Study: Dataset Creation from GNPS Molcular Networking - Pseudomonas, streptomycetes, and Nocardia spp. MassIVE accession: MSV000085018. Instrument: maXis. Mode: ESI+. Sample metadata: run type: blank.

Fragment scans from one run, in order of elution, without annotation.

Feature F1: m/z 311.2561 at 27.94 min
69.070 (10), 71.086 (7), 81.068 (8), 97.101 (9), 205.038 (9), 210.956 (9), 248.995 (7), 255.162 (7), 290.890 (8), 311.257 (100)

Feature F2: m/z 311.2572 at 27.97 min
57.070 (9), 96.994 (7), 136.007 (7), 143.058 (7), 182.009 (6), 185.079 (6), 218.904 (7), 252.945 (6), 267.232 (6), 311.256 (100)

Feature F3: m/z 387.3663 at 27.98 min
71.085 (91), 85.101 (53), 91.055 (20), 149.023 (11), 219.176 (12), 239.035 (12), 296.333 (36), 347.151 (18), 385.291 (100), 387.363 (21)

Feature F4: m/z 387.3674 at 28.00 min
69.070 (26), 71.086 (30), 83.086 (16), 85.102 (82), 109.102 (17), 149.024 (18), 219.180 (22), 296.331 (36), 385.293 (100), 387.367 (22)

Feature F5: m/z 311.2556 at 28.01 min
71.085 (16), 106.948 (8), 107.086 (8), 132.988 (7), 160.097 (7), 185.888 (7), 190.951 (8), 193.067 (7), 195.108 (7), 311.256 (100)

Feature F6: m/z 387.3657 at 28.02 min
71.085 (100), 85.101 (44), 97.103 (13), 210.972 (12), 219.181 (15), 228.980 (12), 285.175 (11), 296.332 (37), 385.293 (49), 387.364 (11)

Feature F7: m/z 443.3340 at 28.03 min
57.070 (3), 61.011 (7), 71.085 (8), 85.101 (11), 99.116 (3), 229.200 (11), 230.201 (3), 261.131 (3), 419.267 (4), 443.336 (100)

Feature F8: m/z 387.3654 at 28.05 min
57.070 (24), 69.070 (24), 71.086 (91), 85.101 (100), 210.968 (22), 219.177 (28), 220.180 (17), 296.332 (55), 385.292 (84), 387.364 (24)

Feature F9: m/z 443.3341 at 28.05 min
61.011 (2), 69.070 (2), 71.085 (9), 80.947 (2), 85.102 (5), 215.961 (2), 229.199 (10), 389.240 (3), 417.219 (2), 443.335 (100)

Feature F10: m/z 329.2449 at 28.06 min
71.085 (14), 95.085 (11), 111.117 (15), 159.044 (10), 240.269 (17), 290.888 (16), 326.380 (37), 327.236 (14), 327.383 (61), 329.245 (100)

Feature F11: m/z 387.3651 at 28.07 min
71.086 (100), 85.102 (59), 91.054 (17), 97.101 (14), 192.955 (18), 219.179 (34), 296.333 (39), 299.062 (14), 307.225 (14), 385.291 (67)

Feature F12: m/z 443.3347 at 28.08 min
57.069 (3), 61.010 (2), 71.085 (4), 85.101 (5), 97.101 (2), 219.173 (2), 229.199 (19), 389.239 (4), 431.188 (2), 443.335 (100)

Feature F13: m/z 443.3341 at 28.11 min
61.011 (5), 71.086 (6), 81.069 (3), 95.087 (2), 219.180 (2), 229.198 (11), 261.133 (2), 271.981 (2), 441.309 (2), 443.336 (100)

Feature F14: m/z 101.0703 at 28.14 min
58.065 (4), 59.060 (100), 60.045 (12), 60.063 (3), 65.965 (2), 74.097 (13), 74.937 (3), 81.029 (2), 93.058 (3), 101.071 (2)

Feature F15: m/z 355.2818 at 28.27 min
62.991 (8), 71.085 (11), 77.005 (14), 78.985 (9), 101.042 (15), 103.021 (8), 115.058 (17), 119.053 (10), 133.068 (8), 355.282 (100)

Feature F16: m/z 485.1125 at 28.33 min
59.061 (6), 89.060 (8), 101.071 (35), 195.062 (6), 225.045 (6), 225.063 (8), 267.177 (15), 301.062 (11), 483.362 (6), 485.114 (100)

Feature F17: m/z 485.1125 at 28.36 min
101.071 (15), 224.064 (5), 225.044 (3), 225.063 (8), 227.040 (4), 281.050 (4), 299.061 (4), 301.062 (11), 357.065 (3), 485.114 (100)

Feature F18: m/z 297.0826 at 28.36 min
90.976 (40), 225.044 (46), 233.900 (33), 265.021 (53), 266.999 (44), 281.052 (73), 283.031 (100), 284.031 (87), 285.026 (34), 295.226 (65)

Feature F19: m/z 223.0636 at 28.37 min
101.949 (22), 114.950 (19), 117.981 (30), 137.965 (31), 143.961 (27), 155.976 (22), 177.958 (21), 191.002 (47), 207.032 (100), 209.012 (100)

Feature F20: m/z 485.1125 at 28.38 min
101.071 (6), 223.064 (6), 224.064 (4), 225.062 (5), 227.039 (3), 283.051 (4), 299.063 (4), 300.061 (3), 301.063 (8), 485.114 (100)

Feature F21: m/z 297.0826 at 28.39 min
73.047 (33), 225.042 (22), 265.021 (65), 266.999 (54), 281.052 (75), 282.053 (23), 283.031 (100), 284.033 (33), 285.030 (23), 295.230 (18)

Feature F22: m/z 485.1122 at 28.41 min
101.071 (3), 223.064 (4), 224.066 (4), 225.044 (4), 225.062 (4), 227.042 (6), 299.062 (4), 300.063 (3), 301.061 (7), 485.114 (100)

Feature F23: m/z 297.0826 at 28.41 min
73.047 (18), 225.042 (18), 265.020 (63), 266.022 (14), 267.001 (34), 281.051 (54), 283.031 (100), 284.033 (24), 285.030 (22), 295.227 (19)

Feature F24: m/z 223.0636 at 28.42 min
114.948 (13), 116.972 (20), 117.980 (27), 155.975 (17), 191.000 (39), 207.033 (100), 208.031 (26), 209.013 (62), 209.028 (13), 210.014 (17)

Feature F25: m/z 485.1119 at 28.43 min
101.071 (5), 223.064 (6), 225.061 (4), 283.051 (2), 285.011 (2), 299.062 (6), 300.062 (4), 301.060 (7), 302.063 (3), 485.113 (100)

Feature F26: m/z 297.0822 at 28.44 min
73.047 (27), 83.086 (20), 265.020 (49), 267.002 (24), 281.052 (45), 282.053 (20), 283.032 (100), 284.033 (29), 285.027 (19), 295.228 (29)

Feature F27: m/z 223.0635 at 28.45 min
84.959 (25), 96.938 (28), 97.945 (14), 117.980 (15), 137.965 (15), 155.975 (42), 191.000 (33), 207.033 (100), 208.035 (26), 209.013 (93)

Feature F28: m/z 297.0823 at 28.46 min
71.086 (25), 95.085 (16), 233.900 (17), 248.991 (24), 265.020 (40), 267.000 (35), 281.051 (70), 283.031 (100), 284.033 (33), 295.229 (36)

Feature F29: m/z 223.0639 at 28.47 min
117.980 (22), 132.960 (20), 155.975 (17), 159.945 (20), 171.093 (24), 191.000 (77), 192.002 (17), 207.032 (100), 209.013 (67), 209.037 (17)

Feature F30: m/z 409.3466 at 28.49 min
57.069 (17), 71.085 (23), 72.081 (19), 83.086 (17), 85.101 (30), 228.235 (52), 311.258 (17), 363.249 (26), 371.164 (25), 409.349 (100)

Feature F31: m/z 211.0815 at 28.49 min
169.076 (30), 170.079 (4), 185.072 (5), 192.069 (6), 193.076 (100), 194.080 (15)

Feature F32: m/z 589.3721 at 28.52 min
71.085 (22), 85.102 (22), 263.203 (14), 371.201 (40), 372.205 (17), 420.180 (16), 421.184 (100), 422.186 (13), 423.179 (14), 589.374 (58)

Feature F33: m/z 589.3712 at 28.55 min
71.086 (37), 85.101 (21), 371.204 (28), 371.223 (15), 420.178 (35), 421.185 (100), 421.206 (23), 422.188 (34), 423.186 (31), 589.374 (75)

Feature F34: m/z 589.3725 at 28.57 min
71.086 (13), 85.101 (11), 99.117 (9), 371.203 (24), 371.225 (7), 420.177 (20), 421.184 (100), 422.188 (24), 423.185 (17), 589.373 (40)

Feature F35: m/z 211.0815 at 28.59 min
167.060 (3), 169.076 (27), 170.080 (5), 185.071 (6), 192.069 (6), 193.076 (100), 194.080 (14)

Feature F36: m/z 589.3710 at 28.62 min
71.086 (24), 85.102 (12), 371.203 (21), 372.208 (11), 409.348 (6), 420.177 (27), 421.185 (100), 422.188 (24), 423.181 (11), 589.373 (63)

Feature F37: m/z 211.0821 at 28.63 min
167.062 (3), 169.076 (30), 170.079 (4), 185.071 (7), 192.069 (6), 193.076 (100), 194.080 (17)

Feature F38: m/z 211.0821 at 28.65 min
167.061 (2), 169.076 (28), 170.079 (3), 185.071 (5), 192.069 (5), 193.076 (100), 194.080 (15)

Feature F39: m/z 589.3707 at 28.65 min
71.085 (16), 85.102 (26), 97.101 (13), 256.126 (10), 371.204 (20), 420.177 (16), 421.186 (100), 422.187 (17), 423.184 (14), 589.373 (58)

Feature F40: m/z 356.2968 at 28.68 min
62.990 (32), 77.005 (67), 78.985 (97), 81.001 (35), 85.101 (30), 101.041 (49), 115.058 (100), 119.053 (73), 129.074 (36), 133.068 (42)

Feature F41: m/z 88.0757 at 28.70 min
56.963 (3), 57.934 (8), 70.065 (62), 71.068 (4), 72.046 (3), 74.937 (5), 75.935 (5), 84.948 (4), 86.095 (4), 88.076 (100)

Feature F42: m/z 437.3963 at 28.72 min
69.069 (5), 71.085 (21), 89.060 (8), 95.086 (5), 123.119 (5), 322.255 (10), 357.143 (8), 397.421 (8), 435.363 (10), 437.397 (100)

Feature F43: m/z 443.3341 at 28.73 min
61.011 (6), 71.086 (8), 83.086 (5), 85.101 (5), 107.086 (3), 219.179 (7), 220.182 (5), 229.199 (50), 377.249 (3), 443.335 (100)

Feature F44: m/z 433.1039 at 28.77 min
71.086 (9), 89.064 (7), 108.045 (100), 111.116 (11), 311.295 (11), 312.050 (8), 322.253 (8), 340.044 (15), 401.079 (8), 433.103 (8)

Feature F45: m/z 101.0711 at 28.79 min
58.065 (4), 59.061 (100), 60.045 (10), 60.057 (2), 74.060 (2), 74.096 (10), 93.057 (3)

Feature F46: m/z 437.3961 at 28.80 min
71.086 (6), 83.086 (5), 219.176 (6), 282.224 (7), 322.257 (14), 323.257 (8), 389.242 (5), 407.244 (6), 435.365 (7), 437.397 (100)

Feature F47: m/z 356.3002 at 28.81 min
62.990 (73), 77.005 (84), 85.101 (59), 96.994 (68), 101.042 (100), 103.021 (43), 115.057 (78), 119.053 (91), 133.068 (35), 149.065 (38)

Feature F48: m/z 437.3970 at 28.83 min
69.070 (4), 81.069 (4), 95.085 (7), 229.056 (4), 301.145 (4), 322.253 (14), 323.260 (6), 389.239 (7), 435.366 (6), 437.397 (100)

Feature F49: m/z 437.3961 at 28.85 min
95.085 (7), 109.101 (6), 271.983 (9), 322.256 (9), 357.150 (8), 389.245 (6), 396.420 (5), 434.360 (5), 435.361 (8), 437.397 (100)

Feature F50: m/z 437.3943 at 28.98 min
69.070 (4), 109.100 (6), 125.131 (3), 179.943 (3), 215.965 (3), 322.255 (17), 323.258 (7), 393.341 (7), 435.376 (3), 437.398 (100)

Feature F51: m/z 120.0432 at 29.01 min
58.066 (10), 60.044 (21), 64.927 (7), 65.039 (79), 66.042 (8), 72.081 (42), 79.055 (9), 80.947 (7), 92.050 (100), 120.045 (7)

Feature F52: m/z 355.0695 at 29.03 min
62.990 (66), 71.085 (49), 73.047 (39), 77.005 (82), 78.985 (89), 97.101 (39), 101.042 (55), 119.053 (47), 133.069 (100), 285.012 (97)

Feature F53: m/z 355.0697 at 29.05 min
62.990 (43), 73.047 (65), 77.005 (63), 78.985 (56), 101.042 (100), 115.058 (71), 119.053 (80), 133.069 (50), 266.999 (51), 285.009 (81)

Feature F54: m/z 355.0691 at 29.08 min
62.990 (80), 71.085 (51), 73.047 (95), 77.006 (81), 78.985 (90), 101.042 (100), 115.058 (62), 133.068 (61), 147.084 (35), 285.009 (65)

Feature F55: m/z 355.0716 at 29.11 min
62.990 (49), 73.046 (46), 77.006 (100), 78.985 (68), 99.026 (42), 101.042 (82), 115.058 (53), 119.053 (71), 133.068 (58), 285.010 (65)

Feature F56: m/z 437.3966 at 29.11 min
109.101 (4), 282.224 (4), 322.252 (16), 323.255 (5), 324.267 (4), 357.145 (3), 383.305 (3), 396.421 (3), 435.367 (3), 437.397 (100)

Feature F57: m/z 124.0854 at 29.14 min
57.034 (11), 78.033 (18), 79.054 (20), 80.049 (16), 83.061 (15), 84.960 (23), 95.060 (15), 103.943 (11), 122.097 (100), 124.086 (23)

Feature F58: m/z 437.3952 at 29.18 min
85.102 (3), 97.100 (4), 107.966 (3), 201.021 (3), 219.034 (4), 322.253 (16), 323.257 (7), 357.148 (4), 435.363 (4), 437.396 (100)

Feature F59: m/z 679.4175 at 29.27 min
59.049 (9), 73.065 (6), 89.006 (7), 117.093 (7), 206.146 (7), 211.120 (8), 331.213 (6), 625.336 (6), 677.479 (19), 679.420 (100)

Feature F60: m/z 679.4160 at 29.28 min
59.049 (7), 103.076 (10), 117.093 (10), 161.118 (8), 203.081 (6), 268.126 (5), 524.474 (7), 537.487 (7), 677.490 (10), 679.420 (100)

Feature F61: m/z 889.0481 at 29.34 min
86.096 (26), 242.151 (48), 256.227 (43), 258.109 (49), 284.223 (100), 357.177 (21), 541.324 (33), 640.390 (66), 641.396 (24), 753.478 (29)

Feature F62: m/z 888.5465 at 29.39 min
86.096 (31), 242.151 (35), 256.228 (56), 258.110 (58), 284.223 (100), 373.246 (30), 541.326 (61), 640.392 (90), 641.396 (27), 753.472 (21)

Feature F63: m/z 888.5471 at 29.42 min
86.097 (23), 242.151 (26), 256.228 (59), 258.109 (35), 284.223 (100), 373.246 (24), 413.265 (40), 541.325 (60), 640.392 (87), 641.394 (28)

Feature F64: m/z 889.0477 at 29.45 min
86.097 (29), 242.151 (36), 256.228 (55), 258.109 (42), 284.223 (100), 413.266 (43), 541.325 (54), 640.392 (61), 641.396 (48), 753.479 (34)

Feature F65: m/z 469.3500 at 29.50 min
80.949 (9), 82.946 (8), 89.060 (19), 109.102 (11), 211.088 (11), 259.167 (10), 301.164 (8), 385.179 (11), 431.332 (11), 469.352 (100)

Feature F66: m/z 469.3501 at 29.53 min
89.060 (7), 95.085 (6), 240.149 (5), 242.284 (6), 363.152 (6), 385.181 (5), 386.182 (9), 439.154 (5), 450.473 (5), 469.352 (100)

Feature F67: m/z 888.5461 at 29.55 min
86.097 (33), 242.150 (41), 256.228 (73), 258.109 (45), 284.223 (98), 413.265 (34), 541.324 (49), 640.393 (100), 641.397 (41), 753.478 (32)

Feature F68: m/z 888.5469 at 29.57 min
242.151 (34), 256.228 (57), 258.109 (41), 284.223 (86), 355.234 (26), 413.265 (39), 541.325 (44), 640.393 (100), 641.395 (30), 753.475 (27)

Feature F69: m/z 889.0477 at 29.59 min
86.096 (25), 242.150 (38), 256.229 (48), 258.109 (47), 284.223 (100), 413.265 (25), 541.325 (44), 640.393 (82), 641.395 (24), 753.478 (25)

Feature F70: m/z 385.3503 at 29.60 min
57.070 (24), 69.070 (65), 71.086 (100), 83.086 (53), 85.101 (55), 86.105 (15), 97.101 (81), 111.117 (18), 219.179 (35), 296.333 (18)

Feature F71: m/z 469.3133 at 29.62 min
71.085 (2), 89.060 (1), 97.102 (1), 137.134 (1), 301.165 (2), 327.231 (1), 378.125 (1), 467.317 (1), 467.391 (1), 469.315 (100)

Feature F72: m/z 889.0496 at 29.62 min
86.097 (25), 242.150 (34), 256.228 (54), 258.109 (41), 284.222 (100), 373.246 (27), 413.264 (32), 541.325 (44), 640.394 (89), 641.397 (40)

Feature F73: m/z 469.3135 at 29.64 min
71.086 (1), 81.069 (1), 89.059 (1), 237.142 (1), 300.156 (1), 301.164 (2), 325.198 (1), 363.151 (1), 385.178 (1), 469.315 (100)

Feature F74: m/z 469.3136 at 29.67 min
97.100 (1), 101.071 (1), 219.177 (1), 301.165 (2), 325.198 (1), 431.335 (1), 467.293 (1), 467.344 (1), 467.388 (1), 469.315 (100)

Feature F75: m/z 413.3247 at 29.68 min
83.086 (9), 85.101 (8), 228.234 (5), 271.983 (5), 366.411 (7), 378.409 (8), 396.420 (25), 410.437 (13), 411.441 (8), 413.325 (100)

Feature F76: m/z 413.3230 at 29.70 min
71.085 (5), 95.085 (4), 97.101 (5), 228.235 (10), 366.412 (7), 396.420 (19), 397.424 (5), 410.435 (12), 411.439 (5), 413.325 (100)

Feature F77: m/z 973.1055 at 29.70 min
242.151 (26), 266.213 (18), 373.244 (17), 424.342 (60), 452.338 (100), 453.343 (29), 529.372 (25), 581.382 (27), 727.475 (16), 808.509 (19)

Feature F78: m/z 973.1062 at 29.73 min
242.150 (23), 266.212 (19), 355.234 (19), 424.343 (67), 452.339 (100), 453.341 (29), 529.372 (31), 581.379 (36), 727.473 (24), 808.506 (32)

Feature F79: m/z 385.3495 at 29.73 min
69.070 (87), 71.086 (100), 83.086 (86), 84.089 (18), 85.101 (37), 97.101 (69), 219.177 (47), 296.332 (35), 383.408 (18), 385.351 (27)

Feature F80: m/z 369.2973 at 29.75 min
81.070 (4), 88.077 (3), 109.101 (2), 120.041 (2), 184.887 (3), 203.036 (4), 203.072 (8), 233.102 (4), 285.013 (3), 369.298 (100)

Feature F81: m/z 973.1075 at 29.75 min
242.150 (21), 266.212 (14), 355.235 (15), 424.342 (39), 452.338 (100), 453.341 (21), 529.373 (25), 581.381 (26), 727.473 (14), 808.508 (22)

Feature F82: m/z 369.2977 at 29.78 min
83.087 (2), 85.102 (2), 87.026 (3), 178.031 (2), 203.072 (5), 227.181 (2), 233.102 (3), 324.327 (3), 327.232 (3), 369.299 (100)

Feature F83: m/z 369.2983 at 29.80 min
69.069 (2), 95.086 (4), 102.091 (2), 109.101 (5), 231.134 (2), 233.101 (3), 324.330 (2), 326.341 (2), 327.234 (4), 369.298 (100)

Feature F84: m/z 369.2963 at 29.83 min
69.069 (2), 71.085 (3), 97.101 (4), 137.132 (4), 203.071 (5), 237.125 (2), 283.262 (4), 297.334 (3), 324.329 (2), 369.298 (100)

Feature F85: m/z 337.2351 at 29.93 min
69.045 (7), 71.086 (11), 83.086 (11), 84.079 (7), 97.101 (10), 226.952 (13), 263.085 (11), 272.881 (22), 298.336 (7), 337.236 (100)

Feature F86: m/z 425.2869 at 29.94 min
71.086 (7), 85.101 (4), 97.102 (8), 198.224 (5), 212.238 (10), 263.207 (11), 366.411 (5), 385.180 (6), 423.366 (7), 425.288 (100)

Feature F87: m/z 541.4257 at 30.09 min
89.059 (9), 101.071 (10), 216.885 (9), 323.256 (17), 372.232 (9), 373.239 (100), 374.242 (24), 517.455 (3), 539.407 (4), 541.427 (63)

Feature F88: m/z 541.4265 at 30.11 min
89.060 (9), 133.087 (5), 216.886 (6), 323.256 (13), 372.232 (15), 373.239 (100), 374.242 (17), 375.235 (6), 517.461 (5), 541.429 (49)

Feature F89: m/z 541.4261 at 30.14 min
89.060 (8), 101.071 (4), 214.889 (4), 216.885 (8), 323.256 (12), 372.231 (24), 373.239 (100), 374.243 (24), 375.236 (6), 541.427 (55)

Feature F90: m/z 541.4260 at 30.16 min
89.060 (7), 205.052 (5), 214.889 (5), 216.886 (6), 323.255 (16), 372.232 (15), 373.239 (100), 374.243 (22), 375.242 (5), 541.426 (67)

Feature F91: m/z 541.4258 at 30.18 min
101.071 (4), 207.173 (5), 216.885 (4), 323.255 (10), 372.231 (16), 373.239 (100), 374.242 (22), 375.235 (7), 517.463 (3), 541.427 (53)

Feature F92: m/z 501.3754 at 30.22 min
85.101 (3), 329.212 (15), 330.217 (12), 331.210 (6), 332.214 (2), 388.177 (2), 459.366 (2), 498.404 (12), 499.398 (5), 501.377 (100)

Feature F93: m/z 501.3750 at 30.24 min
101.070 (2), 161.026 (3), 263.205 (2), 329.211 (10), 330.215 (15), 331.213 (11), 332.215 (2), 498.405 (13), 499.398 (5), 501.378 (100)

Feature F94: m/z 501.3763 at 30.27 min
85.101 (4), 161.026 (2), 328.204 (3), 329.213 (9), 330.215 (16), 331.210 (10), 332.215 (2), 498.405 (14), 499.401 (9), 501.377 (100)

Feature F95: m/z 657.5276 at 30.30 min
59.049 (4), 89.059 (3), 103.075 (4), 211.087 (51), 212.091 (4), 375.251 (4), 439.381 (3), 461.360 (3), 655.497 (3), 657.528 (100)

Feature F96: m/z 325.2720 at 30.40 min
101.070 (10), 120.043 (9), 128.052 (10), 186.222 (34), 190.034 (10), 233.900 (17), 238.878 (14), 243.886 (10), 261.895 (13), 325.271 (100)

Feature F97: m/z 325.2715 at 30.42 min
57.070 (8), 67.054 (8), 90.978 (11), 186.222 (13), 190.031 (18), 233.900 (29), 235.895 (9), 238.881 (11), 261.895 (11), 325.273 (100)

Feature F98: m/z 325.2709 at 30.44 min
128.053 (4), 172.044 (6), 186.222 (5), 190.032 (14), 233.901 (9), 235.898 (3), 239.875 (4), 243.887 (6), 261.896 (6), 325.272 (100)

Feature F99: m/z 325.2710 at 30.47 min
81.069 (5), 90.977 (5), 95.086 (5), 120.045 (4), 128.056 (5), 190.034 (6), 233.898 (9), 261.894 (10), 322.314 (4), 325.272 (100)

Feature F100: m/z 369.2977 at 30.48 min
71.087 (2), 86.096 (2), 88.075 (2), 184.890 (2), 203.074 (2), 268.001 (1), 324.321 (1), 327.234 (3), 366.373 (1), 369.298 (100)
